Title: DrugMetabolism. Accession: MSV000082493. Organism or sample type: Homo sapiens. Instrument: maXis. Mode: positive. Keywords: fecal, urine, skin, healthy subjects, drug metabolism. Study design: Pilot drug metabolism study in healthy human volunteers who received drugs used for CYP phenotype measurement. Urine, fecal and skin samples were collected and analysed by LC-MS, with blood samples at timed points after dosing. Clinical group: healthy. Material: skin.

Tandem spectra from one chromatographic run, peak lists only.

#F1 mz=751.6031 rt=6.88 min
peak,m/z,RelativeIntensity
1,99.076,5.75
2,115.073,6.85
3,117.087,9.90
4,166.131,4.74
5,233.176,5.80
6,283.263,26.90
7,284.268,11.21
8,309.278,4.48
9,749.588,4.99
10,751.607,100.00

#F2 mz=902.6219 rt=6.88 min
peak,m/z,RelativeIntensity
1,99.073,3.62
2,117.087,5.13
3,273.190,3.55
4,338.708,3.78
5,563.389,4.90
6,898.701,3.70
7,899.710,4.68
8,900.149,6.87
9,900.631,16.15
10,902.623,100.00

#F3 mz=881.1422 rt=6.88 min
peak,m/z,RelativeIntensity
1,108.083,33.42
2,115.072,32.84
3,117.089,65.67
4,175.131,32.84
5,204.149,37.87
6,217.105,26.64
7,233.174,100.00
8,262.194,29.59
9,309.279,60.06
10,878.733,29.00

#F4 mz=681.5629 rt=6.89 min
peak,m/z,RelativeIntensity
1,108.083,50.59
2,115.072,38.11
3,117.088,100.00
4,137.105,40.53
5,157.121,23.25
6,166.127,25.81
7,175.132,69.09
8,233.175,37.89
9,365.137,25.00
10,681.563,86.04

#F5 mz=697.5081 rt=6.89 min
peak,m/z,RelativeIntensity
1,215.144,56.93
2,233.174,54.64
3,380.246,60.94
4,389.249,50.98
5,409.265,58.69
6,438.287,63.38
7,447.293,53.96
8,467.309,100.00
9,467.806,55.71
10,496.327,47.63

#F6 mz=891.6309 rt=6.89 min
peak,m/z,RelativeIntensity
1,99.077,41.43
2,117.088,47.66
3,159.134,41.06
4,175.131,54.98
5,233.176,50.10
6,244.165,51.61
7,302.212,45.19
8,679.458,40.87
9,888.100,100.00
10,888.599,45.58

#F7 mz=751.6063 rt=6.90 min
peak,m/z,RelativeIntensity
1,166.126,4.81
2,175.133,6.49
3,186.123,3.33
4,215.147,3.95
5,273.181,2.93
6,283.264,16.11
7,284.267,6.69
8,309.286,6.41
9,749.602,5.63
10,751.607,100.00

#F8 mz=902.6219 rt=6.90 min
peak,m/z,RelativeIntensity
1,115.071,3.76
2,166.126,4.87
3,349.265,3.62
4,389.252,3.55
5,795.540,11.28
6,899.630,3.90
7,899.692,5.22
8,900.144,15.39
9,900.650,18.46
10,902.621,100.00

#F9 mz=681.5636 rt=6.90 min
peak,m/z,RelativeIntensity
1,99.077,30.37
2,108.082,50.44
3,115.072,34.62
4,117.088,95.46
5,137.105,37.92
6,166.127,27.66
7,175.131,87.84
8,233.175,47.58
9,365.137,33.67
10,681.567,100.00

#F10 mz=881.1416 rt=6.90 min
peak,m/z,RelativeIntensity
1,115.073,56.88
2,117.088,57.42
3,137.105,55.52
4,157.120,62.35
5,175.131,100.00
6,204.153,54.10
7,233.176,99.17
8,262.196,53.32
9,291.215,61.52
10,309.279,64.55

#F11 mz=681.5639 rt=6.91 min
peak,m/z,RelativeIntensity
1,108.082,57.71
2,115.072,30.64
3,117.088,100.00
4,137.105,59.81
5,166.126,39.75
6,175.132,73.54
7,233.174,60.35
8,291.218,23.06
9,365.137,27.56
10,681.563,97.07

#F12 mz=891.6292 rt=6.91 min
peak,m/z,RelativeIntensity
1,117.088,100.00
2,157.120,51.17
3,175.132,49.83
4,244.163,72.22
5,273.187,60.21
6,447.294,47.83
7,679.461,57.52
8,737.502,46.83
9,887.602,47.17
10,888.101,79.93

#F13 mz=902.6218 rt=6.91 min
peak,m/z,RelativeIntensity
1,175.131,3.17
2,273.188,2.72
3,302.212,4.75
4,389.259,2.68
5,679.457,2.93
6,894.547,2.60
7,899.690,2.93
8,900.135,10.16
9,900.647,13.49
10,902.622,100.00

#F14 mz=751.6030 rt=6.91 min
peak,m/z,RelativeIntensity
1,101.094,4.02
2,117.087,3.05
3,137.103,4.19
4,166.125,2.96
5,283.264,24.79
6,284.265,11.76
7,310.277,3.09
8,467.330,3.17
9,749.592,4.70
10,751.604,100.00

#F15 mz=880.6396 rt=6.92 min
peak,m/z,RelativeIntensity
1,108.082,32.59
2,117.087,75.88
3,137.106,37.94
4,166.126,48.44
5,175.132,94.87
6,204.155,39.50
7,217.106,35.03
8,233.175,100.00
9,291.221,66.06
10,309.280,44.65

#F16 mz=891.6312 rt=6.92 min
peak,m/z,RelativeIntensity
1,117.087,63.87
2,157.119,61.23
3,175.131,60.69
4,186.124,100.00
5,215.145,45.97
6,233.177,44.56
7,244.165,41.58
8,273.188,75.78
9,331.229,41.75
10,888.092,51.76

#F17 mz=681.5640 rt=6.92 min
peak,m/z,RelativeIntensity
1,87.040,18.62
2,99.077,15.77
3,108.082,38.82
4,115.072,26.81
5,117.088,78.27
6,137.104,23.57
7,175.131,41.36
8,233.174,33.86
9,365.136,22.47
10,681.564,100.00

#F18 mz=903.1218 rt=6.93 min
peak,m/z,RelativeIntensity
1,563.377,3.53
2,737.501,2.94
3,795.538,3.32
4,899.660,2.18
5,900.153,9.55
6,900.639,8.00
7,900.702,2.15
8,901.140,5.12
9,901.620,9.89
10,903.124,100.00

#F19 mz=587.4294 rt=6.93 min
peak,m/z,RelativeIntensity
1,99.076,35.11
2,115.073,29.47
3,117.088,100.00
4,137.103,57.28
5,157.121,32.79
6,166.131,27.15
7,175.131,82.13
8,233.176,45.04
9,411.362,29.47
10,558.008,46.36

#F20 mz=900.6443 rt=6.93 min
peak,m/z,RelativeIntensity
1,283.259,25.46
2,505.336,25.46
3,563.379,20.66
4,737.495,28.77
5,795.543,22.51
6,795.578,19.92
7,853.573,25.83
8,896.749,23.61
9,897.710,34.68
10,900.645,100.00

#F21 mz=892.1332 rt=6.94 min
peak,m/z,RelativeIntensity
1,117.088,72.95
2,157.121,57.47
3,175.132,47.39
4,186.126,50.93
5,215.143,66.41
6,233.173,47.39
7,244.166,100.00
8,302.208,52.25
9,331.230,61.33
10,737.504,53.76

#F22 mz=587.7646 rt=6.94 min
peak,m/z,RelativeIntensity
1,99.078,25.81
2,108.082,18.47
3,115.073,25.51
4,117.088,100.00
5,137.105,24.05
6,175.134,26.68
7,233.178,22.00
8,411.364,27.86
9,558.012,39.01
10,586.050,65.09

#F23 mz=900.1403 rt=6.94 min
peak,m/z,RelativeIntensity
1,195.151,68.35
2,215.144,69.63
3,360.253,70.90
4,389.262,78.52
5,567.315,67.12
6,679.466,75.97
7,737.502,72.18
8,795.545,73.45
9,853.581,86.09
10,897.692,100.00

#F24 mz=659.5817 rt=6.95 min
peak,m/z,RelativeIntensity
1,85.099,2.47
2,99.112,3.18
3,283.264,100.00
4,284.267,22.89
5,421.345,2.17
6,495.268,3.37
7,551.331,2.21
8,607.401,2.77
9,659.587,3.22

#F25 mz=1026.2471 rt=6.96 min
peak,m/z,RelativeIntensity
1,101.094,27.56
2,115.073,26.59
3,117.088,55.62
4,157.120,34.13
5,166.126,38.26
6,175.131,89.50
7,233.176,100.00
8,262.196,22.05
9,291.217,46.09
10,349.259,21.25

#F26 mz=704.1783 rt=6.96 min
peak,m/z,RelativeIntensity
1,108.083,17.40
2,117.088,42.77
3,137.103,12.85
4,175.132,45.75
5,195.148,13.09
6,233.175,37.72
7,283.265,100.00
8,284.268,17.97
9,291.218,11.02
10,365.139,10.45

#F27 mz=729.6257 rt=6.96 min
peak,m/z,RelativeIntensity
1,117.087,12.34
2,131.066,4.22
3,183.206,4.06
4,309.280,100.00
5,310.282,27.71
6,718.126,5.73
7,725.602,15.84
8,726.592,59.23
9,727.597,18.55
10,729.622,3.98

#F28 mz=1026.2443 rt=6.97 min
peak,m/z,RelativeIntensity
1,101.092,33.28
2,115.072,23.07
3,117.088,72.17
4,157.122,25.49
5,175.131,100.00
6,204.153,25.83
7,233.174,93.16
8,262.197,51.81
9,291.217,53.61
10,349.261,24.26

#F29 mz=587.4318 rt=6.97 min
peak,m/z,RelativeIntensity
1,87.039,19.75
2,108.083,98.73
3,115.070,50.49
4,117.087,100.00
5,118.088,16.61
6,137.103,25.07
7,157.120,17.55
8,175.131,66.75
9,233.175,37.30
10,558.019,60.79

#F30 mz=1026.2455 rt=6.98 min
peak,m/z,RelativeIntensity
1,115.072,43.63
2,117.088,81.25
3,157.121,36.08
4,175.131,100.00
5,204.153,28.93
6,233.174,94.68
7,262.194,34.28
8,291.215,55.22
9,320.237,27.39
10,349.258,32.57

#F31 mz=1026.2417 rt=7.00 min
peak,m/z,RelativeIntensity
1,101.092,48.22
2,115.073,33.45
3,117.088,82.37
4,137.105,38.72
5,157.121,38.38
6,175.132,98.54
7,233.175,100.00
8,262.196,55.08
9,291.217,55.22
10,349.259,47.88

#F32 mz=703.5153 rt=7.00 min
peak,m/z,RelativeIntensity
1,87.038,15.31
2,99.077,23.38
3,108.082,34.55
4,115.073,16.26
5,117.088,69.09
6,137.105,25.20
7,175.132,70.90
8,233.174,33.57
9,283.263,100.00
10,291.217,23.49

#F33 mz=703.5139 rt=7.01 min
peak,m/z,RelativeIntensity
1,87.040,23.08
2,99.077,22.06
3,101.092,22.97
4,108.082,34.96
5,117.088,70.07
6,137.105,34.52
7,175.131,86.87
8,233.176,63.33
9,283.263,100.00
10,284.267,17.94

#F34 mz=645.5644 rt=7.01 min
peak,m/z,RelativeIntensity
1,89.056,6.21
2,203.092,5.72
3,255.230,31.86
4,269.250,24.67
5,283.180,6.37
6,283.265,100.00
7,284.264,21.73
8,337.101,5.39
9,408.346,7.35
10,645.559,7.03

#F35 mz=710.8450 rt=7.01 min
peak,m/z,RelativeIntensity
1,87.039,17.46
2,108.083,39.99
3,117.087,34.06
4,166.127,16.61
5,175.134,27.95
6,195.148,15.26
7,233.177,29.49
8,365.141,26.61
9,707.580,100.00
10,708.578,33.74

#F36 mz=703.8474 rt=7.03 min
peak,m/z,RelativeIntensity
1,108.082,26.76
2,115.072,17.26
3,117.088,39.65
4,137.105,15.32
5,157.121,16.35
6,175.131,49.46
7,233.174,19.42
8,283.264,100.00
9,284.265,20.12
10,291.216,17.10

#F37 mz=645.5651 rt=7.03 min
peak,m/z,RelativeIntensity
1,139.061,3.61
2,199.122,3.33
3,255.231,23.39
4,256.236,6.94
5,269.246,25.66
6,270.252,4.47
7,283.220,3.61
8,283.265,100.00
9,284.268,23.67
10,337.105,3.42

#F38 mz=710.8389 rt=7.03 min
peak,m/z,RelativeIntensity
1,108.081,16.88
2,117.088,37.13
3,166.126,17.93
4,175.129,20.84
5,195.148,17.22
6,233.173,25.02
7,365.133,29.91
8,707.148,16.99
9,707.583,100.00
10,708.583,63.82

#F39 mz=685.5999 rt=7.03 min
peak,m/z,RelativeIntensity
1,108.082,47.58
2,115.072,31.88
3,117.088,100.00
4,137.104,32.91
5,157.121,29.27
6,166.127,31.57
7,175.131,97.22
8,233.173,53.81
9,309.280,49.34
10,682.566,57.62

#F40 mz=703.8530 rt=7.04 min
peak,m/z,RelativeIntensity
1,99.077,11.28
2,115.075,10.65
3,117.087,41.41
4,166.128,12.81
5,175.131,32.32
6,233.175,18.20
7,283.263,100.00
8,284.263,13.38
9,291.215,11.02
10,309.280,11.28

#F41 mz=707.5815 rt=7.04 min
peak,m/z,RelativeIntensity
1,99.077,12.15
2,108.083,17.22
3,117.088,34.33
4,157.120,16.52
5,175.132,32.40
6,233.171,11.44
7,283.264,47.68
8,284.267,26.66
9,291.218,11.44
10,707.576,100.00

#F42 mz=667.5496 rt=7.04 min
peak,m/z,RelativeIntensity
1,117.089,4.32
2,312.303,4.91
3,496.285,7.03
4,551.337,3.64
5,608.397,12.54
6,643.551,3.73
7,664.465,16.76
8,665.460,5.84
9,665.527,7.03
10,667.548,100.00

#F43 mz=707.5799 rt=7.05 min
peak,m/z,RelativeIntensity
1,108.083,13.78
2,117.088,25.22
3,137.103,12.32
4,157.118,10.20
5,175.131,24.24
6,233.179,15.44
7,283.264,18.68
8,284.267,9.21
9,365.135,11.40
10,707.579,100.00

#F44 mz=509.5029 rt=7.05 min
peak,m/z,RelativeIntensity
1,226.217,41.77
2,253.269,22.03
3,254.248,58.20
4,271.275,46.04
5,281.297,18.75
6,282.284,52.64
7,283.284,14.81
8,299.308,20.73
9,311.315,24.34
10,509.509,100.00

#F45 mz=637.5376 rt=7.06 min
peak,m/z,RelativeIntensity
1,101.068,2.84
2,108.084,3.79
3,187.080,2.84
4,283.263,3.24
5,309.284,3.63
6,361.228,3.16
7,407.292,2.84
8,423.371,3.87
9,635.527,7.11
10,637.540,100.00

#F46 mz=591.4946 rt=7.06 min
peak,m/z,RelativeIntensity
1,101.087,8.15
2,137.104,10.14
3,233.199,8.87
4,310.312,9.96
5,337.111,7.61
6,355.071,7.43
7,433.305,8.15
8,589.423,12.14
9,589.475,11.77
10,591.496,100.00

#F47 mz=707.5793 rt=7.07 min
peak,m/z,RelativeIntensity
1,108.082,9.73
2,117.088,29.10
3,137.105,9.11
4,157.121,10.24
5,166.126,12.35
6,175.132,18.02
7,233.174,12.92
8,283.263,19.03
9,365.134,10.41
10,707.579,100.00

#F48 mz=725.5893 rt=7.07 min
peak,m/z,RelativeIntensity
1,117.088,2.78
2,175.134,3.23
3,283.259,3.33
4,284.268,3.04
5,309.275,6.08
6,551.331,3.26
7,607.395,5.34
8,663.448,9.91
9,664.453,4.02
10,725.588,100.00

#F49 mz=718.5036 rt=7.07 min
peak,m/z,RelativeIntensity
1,117.087,16.09
2,175.130,15.72
3,186.124,18.80
4,281.250,17.81
5,283.264,100.00
6,284.268,21.25
7,409.263,19.41
8,496.330,14.37
9,607.391,14.25
10,663.454,21.86

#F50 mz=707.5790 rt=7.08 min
peak,m/z,RelativeIntensity
1,108.083,14.15
2,115.072,7.64
3,117.087,19.01
4,137.105,8.33
5,175.132,24.24
6,233.175,14.48
7,283.265,13.40
8,284.266,8.86
9,365.139,10.71
10,707.579,100.00

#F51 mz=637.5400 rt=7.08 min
peak,m/z,RelativeIntensity
1,111.078,1.55
2,117.089,1.96
3,209.106,1.60
4,283.261,1.78
5,305.877,1.82
6,309.282,3.56
7,325.191,1.69
8,337.099,3.19
9,635.529,4.10
10,637.538,100.00

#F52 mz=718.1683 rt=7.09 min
peak,m/z,RelativeIntensity
1,117.086,17.20
2,175.130,13.73
3,186.125,15.61
4,281.252,22.55
5,283.264,100.00
6,284.267,19.65
7,305.874,13.44
8,663.453,27.88
9,715.481,13.44
10,715.811,14.60

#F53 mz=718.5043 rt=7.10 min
peak,m/z,RelativeIntensity
1,117.088,27.81
2,186.123,31.98
3,215.147,27.47
4,281.249,22.28
5,283.262,100.00
6,409.265,18.26
7,447.294,24.45
8,607.385,19.09
9,663.451,36.01
10,715.810,21.78

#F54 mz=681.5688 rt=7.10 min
peak,m/z,RelativeIntensity
1,99.076,4.09
2,101.092,3.19
3,117.088,17.77
4,175.132,10.77
5,309.280,5.91
6,337.104,9.63
7,365.137,17.80
8,366.139,5.85
9,679.549,3.81
10,681.562,100.00

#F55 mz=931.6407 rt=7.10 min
peak,m/z,RelativeIntensity
1,115.072,5.17
2,235.161,4.82
3,389.247,4.19
4,563.376,6.16
5,679.455,6.24
6,680.467,5.35
7,737.511,5.53
8,929.168,8.56
9,929.661,5.26
10,931.643,100.00

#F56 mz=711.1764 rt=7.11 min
peak,m/z,RelativeIntensity
1,108.083,18.80
2,117.087,24.05
3,137.105,19.65
4,166.127,20.47
5,175.132,25.22
6,186.123,11.23
7,233.175,16.89
8,707.580,100.00
9,708.582,98.29
10,709.592,24.00

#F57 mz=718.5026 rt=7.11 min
peak,m/z,RelativeIntensity
1,99.076,17.69
2,117.089,21.55
3,175.133,25.20
4,233.174,17.08
5,283.263,100.00
6,380.253,24.79
7,389.254,18.70
8,496.330,18.90
9,505.342,28.25
10,715.814,19.10

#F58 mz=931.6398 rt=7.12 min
peak,m/z,RelativeIntensity
1,175.136,5.22
2,411.364,4.88
3,534.369,3.56
4,679.465,4.22
5,737.506,3.39
6,929.165,10.27
7,929.661,6.12
8,929.699,6.62
9,930.094,3.31
10,931.643,100.00

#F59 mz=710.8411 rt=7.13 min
peak,m/z,RelativeIntensity
1,99.077,11.10
2,108.084,16.64
3,117.088,33.76
4,137.104,20.72
5,166.126,15.21
6,175.132,16.99
7,215.150,12.71
8,233.176,11.44
9,707.580,100.00
10,708.581,61.77

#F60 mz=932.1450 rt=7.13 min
peak,m/z,RelativeIntensity
1,157.105,4.07
2,273.187,3.84
3,679.455,5.05
4,928.701,3.77
5,929.172,6.78
6,929.647,14.92
7,929.742,7.76
8,930.165,14.17
9,930.639,11.60
10,932.146,100.00

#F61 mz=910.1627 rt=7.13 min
peak,m/z,RelativeIntensity
1,108.082,32.13
2,117.088,87.89
3,137.104,39.36
4,157.121,60.01
5,166.123,37.06
6,175.130,100.00
7,195.149,37.06
8,262.196,55.08
9,291.218,73.78
10,425.307,29.52

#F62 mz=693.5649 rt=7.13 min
peak,m/z,RelativeIntensity
1,99.078,10.06
2,117.090,7.87
3,137.108,8.07
4,175.133,10.46
5,195.148,9.76
6,224.167,9.66
7,233.173,7.97
8,234.176,8.67
9,679.467,9.16
10,693.566,100.00

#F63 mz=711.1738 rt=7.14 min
peak,m/z,RelativeIntensity
1,108.082,32.84
2,117.088,30.00
3,166.127,19.14
4,175.132,28.61
5,195.147,15.28
6,215.152,15.55
7,233.175,31.52
8,707.581,100.00
9,708.584,78.81
10,709.586,27.61

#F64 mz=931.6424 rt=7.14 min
peak,m/z,RelativeIntensity
1,186.123,2.90
2,367.285,2.81
3,563.371,2.72
4,621.418,4.23
5,853.601,3.30
6,921.159,2.76
7,927.695,2.81
8,929.160,10.42
9,929.665,14.93
10,931.641,100.00

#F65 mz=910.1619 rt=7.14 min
peak,m/z,RelativeIntensity
1,101.091,48.90
2,117.090,76.22
3,137.105,51.37
4,157.120,38.67
5,166.124,41.43
6,175.132,91.46
7,233.176,100.00
8,262.196,43.92
9,291.216,50.00
10,349.260,37.01

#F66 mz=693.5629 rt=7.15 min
peak,m/z,RelativeIntensity
1,108.082,8.83
2,115.076,6.56
3,117.085,8.83
4,137.106,9.96
5,166.127,12.23
6,175.134,16.67
7,186.119,6.56
8,563.388,6.48
9,691.533,7.53
10,693.561,100.00

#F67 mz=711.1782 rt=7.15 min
peak,m/z,RelativeIntensity
1,108.083,29.49
2,117.088,39.53
3,137.105,25.78
4,166.127,24.39
5,175.132,35.11
6,215.149,20.95
7,233.174,27.73
8,707.580,100.00
9,708.584,59.62
10,709.591,22.75

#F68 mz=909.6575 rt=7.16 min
peak,m/z,RelativeIntensity
1,108.083,43.24
2,115.072,36.13
3,117.087,50.10
4,137.105,31.40
5,157.121,37.84
6,166.124,38.50
7,175.131,100.00
8,195.145,41.94
9,233.174,93.31
10,262.198,77.00

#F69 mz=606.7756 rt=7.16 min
peak,m/z,RelativeIntensity
1,83.081,12.92
2,108.082,24.50
3,115.071,25.49
4,117.088,100.00
5,137.104,34.11
6,138.057,13.57
7,166.127,26.49
8,175.133,56.30
9,233.178,26.15
10,251.188,12.25

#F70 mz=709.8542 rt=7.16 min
peak,m/z,RelativeIntensity
1,108.083,11.10
2,115.073,7.89
3,117.088,14.28
4,137.103,10.97
5,166.127,17.75
6,175.131,19.46
7,186.123,8.84
8,273.188,9.17
9,365.137,11.72
10,707.581,100.00

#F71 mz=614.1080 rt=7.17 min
peak,m/z,RelativeIntensity
1,108.083,17.81
2,117.088,6.25
3,137.102,7.10
4,157.117,5.74
5,215.143,6.76
6,217.105,6.16
7,233.165,5.31
8,235.157,5.65
9,283.263,100.00
10,284.269,13.87

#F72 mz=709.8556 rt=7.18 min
peak,m/z,RelativeIntensity
1,115.073,13.07
2,117.088,33.18
3,137.104,14.18
4,166.127,20.47
5,175.132,26.46
6,186.122,12.90
7,215.148,15.04
8,233.174,21.58
9,365.135,11.14
10,707.579,100.00

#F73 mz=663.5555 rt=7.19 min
peak,m/z,RelativeIntensity
1,283.264,34.47
2,284.267,9.20
3,439.202,5.41
4,495.265,11.87
5,551.321,10.01
6,552.339,7.91
7,607.387,16.31
8,608.398,10.66
9,661.529,7.34
10,663.555,100.00

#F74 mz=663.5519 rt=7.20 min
peak,m/z,RelativeIntensity
1,283.264,25.39
2,284.269,12.49
3,285.268,3.65
4,439.212,3.29
5,495.271,7.98
6,551.328,10.66
7,552.327,5.66
8,607.395,7.86
9,661.537,4.87
10,663.552,100.00

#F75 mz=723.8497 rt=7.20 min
peak,m/z,RelativeIntensity
1,108.079,33.84
2,117.087,68.02
3,175.130,96.29
4,283.262,100.00
5,284.266,32.30
6,438.285,37.55
7,607.390,35.38
8,663.450,87.06
9,664.458,35.08
10,720.643,31.69

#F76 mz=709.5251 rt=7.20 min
peak,m/z,RelativeIntensity
1,108.083,23.06
2,115.071,13.05
3,117.088,33.18
4,137.105,21.68
5,166.127,20.69
6,175.130,25.07
7,195.149,19.02
8,215.146,20.95
9,233.172,20.69
10,707.579,100.00

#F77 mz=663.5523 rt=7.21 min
peak,m/z,RelativeIntensity
1,283.261,21.17
2,284.268,11.51
3,285.272,3.12
4,439.199,2.88
5,495.270,4.49
6,551.331,6.00
7,607.387,7.95
8,608.404,4.64
9,661.533,3.12
10,663.554,100.00

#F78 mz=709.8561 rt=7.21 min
peak,m/z,RelativeIntensity
1,99.077,18.77
2,108.084,26.20
3,117.089,32.57
4,137.105,26.34
5,166.126,19.84
6,175.131,37.35
7,215.146,24.08
8,233.173,25.98
9,365.136,22.73
10,707.580,100.00

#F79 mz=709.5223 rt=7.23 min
peak,m/z,RelativeIntensity
1,108.082,31.49
2,117.088,42.26
3,157.120,17.63
4,166.127,27.37
5,175.133,36.18
6,215.150,18.07
7,233.175,24.73
8,291.216,15.87
9,365.134,18.65
10,707.580,100.00

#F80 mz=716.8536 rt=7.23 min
peak,m/z,RelativeIntensity
1,117.088,40.72
2,175.133,43.87
3,186.123,41.89
4,273.187,42.90
5,283.266,100.00
6,380.246,37.94
7,409.269,45.07
8,438.291,53.56
9,467.310,50.39
10,554.372,37.16

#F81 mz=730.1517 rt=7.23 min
peak,m/z,RelativeIntensity
1,115.071,26.86
2,117.088,38.62
3,175.133,30.47
4,233.176,26.39
5,309.277,38.01
6,726.160,74.80
7,726.499,96.24
8,726.593,100.00
9,726.828,33.50
10,727.595,59.42

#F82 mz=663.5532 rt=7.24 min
peak,m/z,RelativeIntensity
1,280.267,3.67
2,283.263,14.07
3,284.269,9.14
4,495.274,3.44
5,551.330,5.07
6,607.387,6.88
7,646.629,3.44
8,659.985,3.08
9,661.524,3.49
10,663.555,100.00

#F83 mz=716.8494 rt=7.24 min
peak,m/z,RelativeIntensity
1,117.088,53.86
2,247.828,50.20
3,283.267,100.00
4,380.245,40.48
5,409.265,57.28
6,438.286,63.77
7,447.292,44.73
8,467.308,39.67
9,496.336,41.89
10,525.348,58.69

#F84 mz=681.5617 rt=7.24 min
peak,m/z,RelativeIntensity
1,175.134,2.56
2,284.279,1.81
3,309.279,8.04
4,337.104,10.63
5,338.105,1.33
6,365.138,22.39
7,366.140,4.91
8,664.616,2.08
9,679.535,1.81
10,681.564,100.00

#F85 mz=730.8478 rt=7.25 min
peak,m/z,RelativeIntensity
1,99.077,24.56
2,108.082,25.00
3,117.089,46.04
4,175.134,42.99
5,233.173,24.12
6,309.278,100.00
7,505.330,23.68
8,727.162,29.17
9,727.589,56.35
10,728.581,33.76

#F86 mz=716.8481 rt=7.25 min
peak,m/z,RelativeIntensity
1,117.087,72.07
2,247.827,55.32
3,267.177,53.03
4,283.263,100.00
5,305.868,49.12
6,438.287,59.62
7,438.792,48.58
8,467.309,80.42
9,496.330,64.60
10,525.348,50.20

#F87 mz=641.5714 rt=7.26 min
peak,m/z,RelativeIntensity
1,309.279,49.19
2,310.286,8.45
3,337.139,2.89
4,387.242,2.59
5,637.441,3.04
6,637.535,11.04
7,638.542,100.00
8,638.639,2.82
9,639.545,26.44
10,641.569,3.63

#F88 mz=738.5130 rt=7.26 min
peak,m/z,RelativeIntensity
1,99.078,77.00
2,115.071,64.28
3,117.090,100.00
4,175.129,73.03
5,231.114,51.60
6,371.239,49.20
7,438.285,48.43
8,447.291,48.43
9,563.376,93.67
10,738.514,50.80

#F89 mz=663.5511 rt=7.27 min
peak,m/z,RelativeIntensity
1,280.263,3.10
2,283.263,7.66
3,284.264,9.00
4,439.209,1.76
5,495.271,3.55
6,551.331,6.42
7,607.395,3.29
8,608.399,1.99
9,661.464,1.79
10,663.555,100.00

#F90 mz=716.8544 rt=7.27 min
peak,m/z,RelativeIntensity
1,117.087,64.16
2,186.123,76.03
3,247.830,52.54
4,283.265,90.58
5,409.266,76.51
6,438.286,75.29
7,467.309,66.85
8,496.330,100.00
9,496.833,58.35
10,554.372,58.11

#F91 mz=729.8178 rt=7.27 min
peak,m/z,RelativeIntensity
1,175.133,17.50
2,309.275,14.44
3,725.588,17.50
4,725.831,58.20
5,726.163,100.00
6,726.499,68.21
7,726.592,68.75
8,726.833,33.30
9,727.166,14.95
10,727.592,25.24

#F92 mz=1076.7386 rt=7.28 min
peak,m/z,RelativeIntensity
1,175.130,3.35
2,563.365,4.25
3,679.459,4.31
4,795.546,4.97
5,853.571,5.51
6,911.648,4.13
7,1027.717,4.43
8,1074.269,18.19
9,1074.763,23.52
10,1076.746,100.00

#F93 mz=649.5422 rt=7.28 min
peak,m/z,RelativeIntensity
1,115.071,4.03
2,295.247,3.08
3,319.226,3.96
4,337.103,84.81
5,338.106,9.98
6,348.257,4.11
7,377.285,4.77
8,392.417,3.38
9,647.438,8.14
10,649.536,100.00

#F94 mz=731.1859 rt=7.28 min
peak,m/z,RelativeIntensity
1,108.083,58.64
2,117.088,100.00
3,137.105,29.93
4,166.128,53.08
5,175.130,64.21
6,206.141,29.32
7,233.174,57.08
8,309.277,68.51
9,621.422,37.35
10,729.486,43.53

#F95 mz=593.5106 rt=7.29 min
peak,m/z,RelativeIntensity
1,140.979,6.49
2,224.213,5.39
3,241.162,4.70
4,278.105,4.70
5,310.314,5.66
6,359.309,7.60
7,400.114,4.14
8,576.576,6.63
9,591.496,7.60
10,593.513,100.00

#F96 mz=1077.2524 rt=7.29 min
peak,m/z,RelativeIntensity
1,87.039,4.19
2,215.142,4.98
3,447.281,2.37
4,737.503,2.37
5,795.551,3.44
6,1074.271,14.38
7,1074.767,19.91
8,1075.273,12.33
9,1075.752,7.86
10,1077.252,100.00

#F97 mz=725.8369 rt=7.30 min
peak,m/z,RelativeIntensity
1,101.092,6.29
2,108.083,10.68
3,115.072,6.09
4,117.089,16.80
5,137.104,7.60
6,159.137,5.83
7,175.133,15.21
8,233.175,14.45
9,663.449,6.26
10,725.829,100.00

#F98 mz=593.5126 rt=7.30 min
peak,m/z,RelativeIntensity
1,83.082,3.87
2,115.961,3.16
3,127.105,2.85
4,217.102,2.85
5,267.272,2.96
6,268.166,3.36
7,308.282,3.67
8,309.283,4.18
9,554.474,4.49
10,593.513,100.00

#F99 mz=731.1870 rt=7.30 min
peak,m/z,RelativeIntensity
1,99.078,57.96
2,108.083,36.77
3,115.072,77.88
4,117.088,78.81
5,175.131,52.98
6,233.176,62.60
7,309.281,100.00
8,563.375,37.06
9,621.417,36.45
10,729.468,63.23

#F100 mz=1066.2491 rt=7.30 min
peak,m/z,RelativeIntensity
1,117.090,58.45
2,186.123,73.14
3,244.165,78.27
4,273.188,100.00
5,302.208,62.60
6,389.258,60.69
7,505.340,55.91
8,679.460,53.66
9,737.505,81.45
10,795.539,62.94
